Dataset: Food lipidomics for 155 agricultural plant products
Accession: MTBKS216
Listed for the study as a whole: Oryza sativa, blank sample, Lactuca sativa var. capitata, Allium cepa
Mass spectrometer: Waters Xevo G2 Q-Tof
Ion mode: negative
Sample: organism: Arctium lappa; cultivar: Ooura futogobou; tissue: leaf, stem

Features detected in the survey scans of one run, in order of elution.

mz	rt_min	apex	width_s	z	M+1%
657.5353	5.88	3.1e2	2	-	-
802.5557	5.88	3.5e2	2	-	-
847.6314	5.88	3.4e2	3	-	-
849.6276	5.88	2.7e2	4	-	-
656.5423	5.88	4.1e2	3	-	-
630.5245	5.88	3.9e2	2	-	-
698.6226	5.88	3.7e2	2	-	-
890.6715	5.88	3.7e2	2	-	-
219.8469	5.88	1.6e2	3	-	-
895.6611	5.89	3.6e2	3	-	-
571.4644	5.89	2.4e2	4	-	-
1029.7594	5.89	2.3e2	2	-	-
199.8062	5.89	3.1e2	2	-	-
197.8129	5.89	1.5e2	2	-	-
781.6057	5.90	5.6e2	4	-	-
757.6255	5.90	3.6e2	2	-	-
575.5015	5.90	3.4e2	3	-	-
669.4502	5.90	3.0e2	5	-	-
195.8108	5.90	2.9e2	4	-	-
900.7170	5.90	5.7e2	2	-	-
762.5883	5.90	5.6e2	2	-	-
672.4727	5.90	4.4e2	8	-	-
148.0516	5.90	2.4e2	3	-	-
825.6019	5.91	4.8e2	2	-	-
548.4844	5.91	4.6e2	6	-	-
733.6226	5.91	2.4e2	5	-	-
887.6627	5.91	2.1e2	3	-	-
802.5667	5.91	3.4e2	4	-	-
750.6380	5.91	2.9e2	5	-	-
872.6267	5.91	1.9e2	2	-	-
736.6452	5.91	1.9e2	2	-	-
1230.1338	5.91	1.5e2	1	-	-
762.6021	5.91	4.5e2	4	-	-
826.5695	5.91	2.9e2	3	-	-
158.9770	5.91	2.8e2	4	-	-
320.7194	5.91	2.7e2	6	-	-
724.6522	5.91	2.4e2	4	-	-
843.6117	5.91	2.1e2	8	-	-
1027.7487	5.93	5.6e2	6	-	-
520.5174	5.93	4.6e2	4	-	-
549.4762	5.93	1.6e2	4	-	-
748.6616	5.94	3.6e2	4	-	-
926.6823	5.94	3.0e2	3	-	-
695.6351	5.94	2.8e2	5	-	-
142.8869	5.94	2.8e2	3	-	-
922.6770	5.94	2.3e2	5	-	-
732.6099	5.94	1.9e2	5	-	-
927.6871	5.95	3.2e2	5	-	-
762.5842	5.95	2.7e2	3	-	-
571.4767	5.95	1.8e2	4	-	-
901.6675	5.96	5.4e2	6	1	48
842.5990	5.96	3.5e2	5	-	-
144.8821	5.97	4.0e2	6	-	-
978.7514	5.97	3.8e2	3	-	-
935.6296	5.97	2.4e2	9	-	-
938.5410	5.98	6.5e2	5	-	-
619.5550	5.98	5.1e2	5	-	-
158.9737	5.98	2.5e2	6	-	-
655.5419	5.99	3.0e2	8	-	-
514.4987	6.00	6.3e2	5	-	-
694.4529	6.00	3.7e2	7	-	-
187.9445	6.00	1.6e2	6	-	-
626.5095	6.03	1.8e2	3	-	-
889.6346	6.03	1.8e2	8	-	-
560.4801	6.05	2.2e2	5	-	-
142.8830	6.06	2.2e2	8	-	-
197.8027	6.06	1.7e2	5	-	-
106.0413	6.08	3.0e2	9	-	-
507.4745	6.09	2.4e2	8	-	-
713.6525	6.11	5.5e2	4	-	-
195.8130	6.12	3.1e2	3	-	-
1057.7479	6.12	2.8e2	3	-	-
730.6331	6.12	2.1e2	2	-	-
613.5078	6.12	2.0e2	4	-	-
938.5539	6.13	6.1e2	3	1	62
673.4704	6.13	2.6e2	4	-	-
142.8854	6.13	1.7e2	7	-	-
1082.7604	6.14	1.9e2	5	-	-
873.5876	6.14	1.5e2	3	-	-
852.6528	6.14	2.0e2	4	-	-
144.8821	6.15	3.3e2	5	-	-
703.6279	6.15	2.1e2	3	-	-
1003.7555	6.15	6.0e2	6	-	-
693.4512	6.15	5.8e2	4	1	52
851.6378	6.15	5.1e2	5	-	-
828.6400	6.15	2.6e2	1	-	-
729.6302	6.15	2.3e2	3	-	-
134.0356	6.15	2.1e2	3	-	-
112.0429	6.15	4.9e2	2	-	-
197.8075	6.15	3.3e2	3	-	-
792.6858	6.15	2.6e2	5	-	-
107.0276	6.15	2.3e2	2	-	-
724.6530	6.16	5.7e2	6	-	-
868.6242	6.16	4.0e2	5	-	-
591.5354	6.16	3.8e2	3	-	-
1004.7579	6.17	6.2e2	3	-	-
807.6140	6.17	3.2e2	4	-	-
873.6840	6.17	2.5e2	4	-	-
187.9439	6.17	2.5e2	3	-	-
797.6701	6.17	2.0e2	4	-	-
564.5042	6.17	1.9e2	4	-	-
653.5291	6.18	2.2e2	4	-	-
320.7182	6.18	2.0e2	3	-	-
697.4893	6.18	1.8e2	5	-	-
876.6546	6.19	5.8e2	3	-	-
741.6384	6.19	2.9e2	4	-	-
563.5013	6.19	3.2e2	3	-	-
822.6560	6.19	1.9e2	4	-	-
545.4827	6.20	4.3e2	2	-	-
714.6088	6.20	2.7e2	3	-	-
697.4722	6.21	5.0e2	5	-	-
793.6699	6.21	3.4e2	4	-	-
842.5843	6.21	2.8e2	4	-	-
748.6338	6.21	2.2e2	3	-	-
852.6372	6.22	4.2e2	2	-	-
100.9341	6.22	2.7e2	2	-	-
904.6693	6.22	2.6e2	2	-	-
828.6149	6.22	2.3e2	2	-	-
914.6775	6.22	6.3e2	4	-	-
761.5922	6.22	4.6e2	4	-	-
877.6815	6.22	2.6e2	2	-	-
898.6712	6.22	2.6e2	2	-	-
996.6949	6.22	2.5e2	3	-	-
939.5321	6.22	2.8e2	1	-	-
763.5900	6.23	1.9e2	5	-	-
197.8111	6.23	4.4e2	2	-	-
876.6502	6.23	4.4e2	5	-	-
158.9765	6.23	4.1e2	2	-	-
1032.7669	6.23	3.4e2	1	-	-
842.6001	6.23	2.4e2	4	-	-
843.5912	6.23	1.9e2	3	-	-
807.5927	6.24	2.3e2	3	-	-
1127.7294	6.24	2.3e2	3	-	-
535.5081	6.24	2.4e2	3	-	-
519.4729	6.24	2.3e2	2	-	-
130.0401	6.24	1.6e2	4	-	-
962.7300	6.25	4.1e2	3	-	-
142.8871	6.25	2.4e2	3	-	-
902.6826	6.25	2.4e2	4	-	-
961.7335	6.25	3.2e2	2	-	-
872.6217	6.25	2.1e2	3	1	84
423.4212	6.25	1.6e2	3	-	-
945.7459	6.25	5.9e2	4	-	-
769.4406	6.25	2.8e2	3	-	-
906.6469	6.25	2.2e2	2	-	-
1583.0845	6.25	2.1e2	2	-	-
915.6779	6.26	4.0e2	2	1	62
937.5182	6.26	3.7e2	2	-	-
601.5223	6.26	3.2e2	4	1	24
894.6670	6.26	2.6e2	2	-	-
125.0335	6.26	1.8e2	2	-	-
841.6540	6.26	6.1e2	6	-	-
887.6728	6.26	4.6e2	2	-	-
904.6511	6.26	2.4e2	3	-	-
691.4329	6.27	2.9e2	3	-	-
144.8800	6.27	2.3e2	1	-	-
696.4687	6.27	4.7e2	6	-	-
914.6929	6.27	6.0e2	4	-	-
148.0522	6.27	1.5e2	5	-	-
1055.7848	6.28	2.8e2	1	-	-
672.4726	6.28	5.3e2	2	-	-
938.6349	6.28	4.4e2	2	-	-
905.6547	6.28	1.8e2	1	-	-
142.8830	6.29	3.2e2	4	-	-
827.6344	6.29	2.6e2	2	-	-
123.0572	6.29	2.4e2	2	-	-
1055.7657	6.29	4.0e2	3	-	-
1029.7681	6.29	3.3e2	2	-	-
904.6721	6.29	2.6e2	4	-	-
1057.7488	6.30	3.7e2	5	-	-
803.5680	6.30	1.5e2	4	-	-
1056.7986	6.31	2.5e2	3	-	-
916.7043	6.31	2.0e2	5	-	-
691.4334	6.31	1.6e2	2	-	-
669.4473	6.32	6.1e2	3	-	-
1057.7685	6.32	5.0e2	3	-	-
158.9769	6.32	3.6e2	7	-	-
1049.7155	6.32	3.4e2	3	-	-
914.6938	6.33	6.2e2	4	-	-
1047.7227	6.33	3.4e2	2	-	-
870.6357	6.34	4.4e2	3	-	-
523.5048	6.34	2.7e2	2	-	-
826.6523	6.34	2.4e2	2	-	-
938.5279	6.34	3.3e2	6	1	57
670.4654	6.34	2.4e2	3	-	-
187.9423	6.34	2.0e2	3	-	-
124.0525	6.34	1.8e2	5	-	-
747.6501	6.35	3.9e2	2	-	-
507.4620	6.35	2.2e2	2	-	-
809.6335	6.35	1.9e2	2	-	-
134.0363	6.35	1.6e2	3	-	-
199.8059	6.35	3.0e2	2	-	-
533.4818	6.35	2.5e2	3	-	-
591.5433	6.36	4.5e2	2	-	-
669.4561	6.36	3.7e2	2	-	-
1441.8955	6.36	3.5e2	2	-	-
673.4636	6.36	3.4e2	2	-	-
871.6447	6.36	3.1e2	2	-	-
769.4408	6.36	3.1e2	2	-	-
691.4483	6.36	2.5e2	2	-	-
773.6623	6.36	3.7e2	4	-	-
569.5004	6.36	2.6e2	1	-	-
710.6731	6.36	2.4e2	3	-	-
685.5711	6.36	2.2e2	2	-	-
827.6430	6.36	1.8e2	2	-	-
127.0489	6.36	1.6e2	2	-	-
774.6638	6.37	3.0e2	5	-	-
826.6193	6.37	2.0e2	3	-	-
485.2817	6.37	2.6e2	3	-	-
793.4281	6.37	2.0e2	2	-	-
1442.8810	6.37	1.9e2	2	-	-
137.0104	6.38	2.1e2	1	-	-
802.5672	6.38	2.0e2	2	-	-
174.9520	6.38	1.6e2	2	-	-
658.5643	6.38	1.5e2	3	-	-
1083.7706	6.38	1.5e2	1	-	-
937.5323	6.38	5.4e2	5	-	-
764.6144	6.38	3.5e2	3	-	-
808.6400	6.38	2.6e2	3	-	-
563.5054	6.38	2.1e2	4	-	-
746.6493	6.39	3.4e2	2	-	-
826.5712	6.39	2.4e2	2	-	-
195.8069	6.39	2.4e2	2	-	-
226.8922	6.39	2.3e2	2	-	-
659.5532	6.39	2.1e2	2	-	-
696.4650	6.39	5.6e2	2	-	-
915.6919	6.39	3.7e2	8	-	-
517.4746	6.39	2.1e2	2	-	-
773.6520	6.40	3.6e2	1	-	-
670.4614	6.40	2.6e2	3	-	-
852.6462	6.40	1.5e2	2	-	-
711.6701	6.40	4.2e2	1	-	-
669.4461	6.40	3.8e2	1	-	-
187.9431	6.40	2.4e2	3	-	-
144.8815	6.40	4.5e2	3	-	-
1063.7287	6.40	2.5e2	2	-	-
954.5190	6.40	1.5e2	3	-	-
729.6308	6.41	6.2e2	2	-	-
696.4747	6.41	5.0e2	3	-	-
951.5063	6.41	3.4e2	2	-	-
122.0382	6.41	1.8e2	3	-	-
768.6751	6.41	1.5e2	2	-	-
657.5475	6.42	3.9e2	2	-	-
938.5276	6.42	5.1e2	2	-	-
1041.7493	6.42	2.2e2	3	-	-
1068.7568	6.43	4.0e2	4	-	-
1073.7581	6.43	2.8e2	4	-	-
852.6299	6.43	2.2e2	2	-	-
142.8812	6.43	1.8e2	4	-	-
1441.9069	6.43	4.2e2	4	1	84
158.9748	6.43	3.4e2	2	-	-
802.5639	6.43	2.7e2	4	-	-
197.8107	6.43	2.6e2	2	-	-
576.5094	6.43	3.1e2	2	-	-
790.6308	6.44	2.4e2	4	-	-
137.0101	6.44	1.5e2	2	-	-
517.4603	6.44	2.9e2	2	-	-
221.8409	6.44	2.8e2	3	-	-
136.0523	6.44	2.7e2	3	-	-
1125.7230	6.44	1.8e2	2	-	-
1104.7287	6.45	6.1e2	1	-	-
828.5685	6.45	2.2e2	2	-	-
1558.0772	6.45	1.9e2	4	-	-
1032.7874	6.45	5.8e2	2	-	-
195.8117	6.45	4.6e2	5	-	-
134.0349	6.45	3.0e2	2	-	-
320.7225	6.45	2.4e2	3	-	-
1443.9130	6.45	1.6e2	2	-	-
672.4693	6.46	5.2e2	8	-	-
729.6370	6.46	3.9e2	1	-	-
575.5045	6.46	5.2e2	5	-	-
694.4563	6.46	4.3e2	6	-	-
791.6198	6.46	2.5e2	4	-	-
667.5899	6.46	2.3e2	3	-	-
122.0343	6.46	2.2e2	1	-	-
1008.7982	6.46	1.9e2	2	-	-
1034.7998	6.46	1.7e2	2	-	-
1116.7628	6.46	1.6e2	1	-	-
519.4695	6.46	1.6e2	2	-	-
669.4485	6.46	4.8e2	4	-	-
616.5413	6.47	2.2e2	2	-	-
142.8825	6.47	1.9e2	2	-	-
187.9450	6.48	5.2e2	2	-	-
939.5341	6.48	4.3e2	1	-	-
1033.7898	6.48	4.6e2	4	-	-
231.9314	6.48	3.7e2	2	-	-
617.5484	6.48	2.7e2	2	-	-
219.8460	6.48	1.7e2	2	-	-
148.0466	6.48	1.6e2	3	-	-
754.4308	6.48	1.6e2	3	-	-
1130.7566	6.49	2.4e2	3	-	-
157.9300	6.49	1.9e2	3	-	-
531.4822	6.49	1.9e2	2	-	-
691.4477	6.49	1.8e2	2	-	-
506.4606	6.49	2.7e2	2	-	-
1007.7642	6.50	3.0e2	3	-	-
199.8037	6.50	2.3e2	2	-	-
855.6585	6.50	6.2e2	2	-	-
1442.9039	6.50	2.8e2	1	-	-
871.6296	6.50	2.7e2	4	-	-
1129.7521	6.50	2.5e2	1	-	-
123.0571	6.50	2.2e2	1	-	-
517.4690	6.51	2.3e2	5	-	-
951.5101	6.51	2.0e2	2	-	-
729.6204	6.51	1.5e2	2	-	-
1441.9122	6.51	3.6e2	6	-	-
694.4494	6.51	2.9e2	7	-	-
914.6990	6.51	2.8e2	3	-	-
871.6296	6.51	2.7e2	4	-	-
563.4997	6.51	2.1e2	3	-	-
136.0520	6.52	3.0e2	2	-	-
868.6025	6.52	2.0e2	3	-	-
1034.7881	6.53	1.8e2	4	-	-
571.5048	6.53	1.5e2	4	-	-
1130.7343	6.53	1.4e2	2	-	-
683.5686	6.55	3.3e2	5	-	-
582.4683	6.56	4.7e2	7	-	-
587.5038	6.56	2.9e2	3	-	-
322.7259	6.56	1.7e2	5	-	-
583.4674	6.57	3.5e2	7	-	-
706.4777	6.57	3.3e2	4	-	-
1059.7945	6.57	2.4e2	6	-	-
144.8786	6.57	2.1e2	4	-	-
842.5915	6.57	2.1e2	5	-	-
802.5584	6.57	2.0e2	12	-	-
148.0519	6.57	1.5e2	5	-	-
613.4925	6.58	4.9e2	3	-	-
465.4652	6.59	4.7e2	3	-	-
696.4675	6.59	4.5e2	7	-	-
937.5480	6.60	3.6e2	4	-	-
517.4668	6.60	1.9e2	6	-	-
699.4865	6.60	1.5e2	4	-	-
740.6811	6.60	3.2e2	4	-	-
542.5277	6.60	3.0e2	4	-	-
199.8089	6.60	2.2e2	6	-	-
953.5026	6.60	1.8e2	3	-	-
630.5203	6.61	4.0e2	4	-	-
322.7175	6.61	4.0e2	5	-	-
914.6693	6.61	2.3e2	6	-	-
617.5547	6.65	5.1e2	4	-	-
158.9743	6.65	3.3e2	3	-	-
736.6823	6.65	2.3e2	3	-	-
618.5405	6.66	2.1e2	5	-	-
800.6757	6.66	1.6e2	3	-	-
134.0336	6.67	2.0e2	2	-	-
320.7186	6.67	1.7e2	11	-	-
535.5117	6.67	1.7e2	3	-	-
782.6928	6.68	5.4e2	3	-	-
219.8433	6.68	2.7e2	5	-	-
559.5071	6.68	1.6e2	4	-	-
693.4592	6.68	6.3e2	3	-	-
1008.7951	6.68	5.5e2	2	-	-
937.5361	6.68	5.0e2	3	-	-
1007.7748	6.68	4.1e2	3	-	-
772.6497	6.68	3.2e2	4	-	-
123.0533	6.68	2.8e2	3	-	-
914.6998	6.68	2.4e2	4	-	-
791.4160	6.68	1.7e2	2	-	-
144.8791	6.68	1.6e2	2	-	-
827.5623	6.68	1.6e2	2	-	-
194.0784	6.69	2.4e2	2	-	-
123.0580	6.69	1.5e2	3	-	-
870.6152	6.69	4.1e2	6	-	-
887.7136	6.69	4.1e2	2	-	-
953.5177	6.69	2.2e2	4	-	-
972.7716	6.70	4.6e2	4	-	-
670.4555	6.70	2.6e2	2	-	-
615.5429	6.70	2.3e2	2	-	-
871.6431	6.70	2.2e2	5	-	-
634.5100	6.70	2.1e2	6	-	-
772.6603	6.70	2.8e2	2	-	-
1446.9687	6.70	1.9e2	2	-	-
1541.8959	6.70	1.7e2	2	-	-
617.5457	6.70	1.6e2	3	-	-
990.7632	6.70	1.6e2	1	-	-
938.5345	6.71	3.4e2	3	-	-
699.4951	6.71	1.9e2	1	-	-
182.8409	6.71	1.7e2	3	-	-
782.6804	6.71	1.5e2	2	-	-
696.4655	6.71	5.1e2	4	-	-
1442.9091	6.71	2.9e2	2	-	-
964.7433	6.71	2.6e2	2	1	44
833.5202	6.71	1.6e2	3	-	-
1445.9468	6.71	5.6e2	3	-	-
962.7411	6.71	3.6e2	4	-	-
758.4615	6.71	3.1e2	2	-	-
673.4804	6.72	2.4e2	3	-	-
1465.9400	6.72	1.6e2	2	-	-
451.4490	6.73	1.7e2	2	-	-
802.5491	6.73	1.6e2	2	1	71
973.7648	6.73	3.2e2	2	-	-
848.5993	6.73	2.4e2	4	-	-
547.4980	6.73	2.2e2	2	-	-
939.5216	6.73	1.6e2	2	-	-
694.4544	6.74	4.1e2	6	-	-
144.8818	6.74	3.6e2	3	-	-
199.8055	6.74	2.7e2	2	-	-
320.7205	6.74	1.9e2	2	-	-
1007.7627	6.74	3.9e2	2	-	-
793.4257	6.74	2.1e2	2	-	-
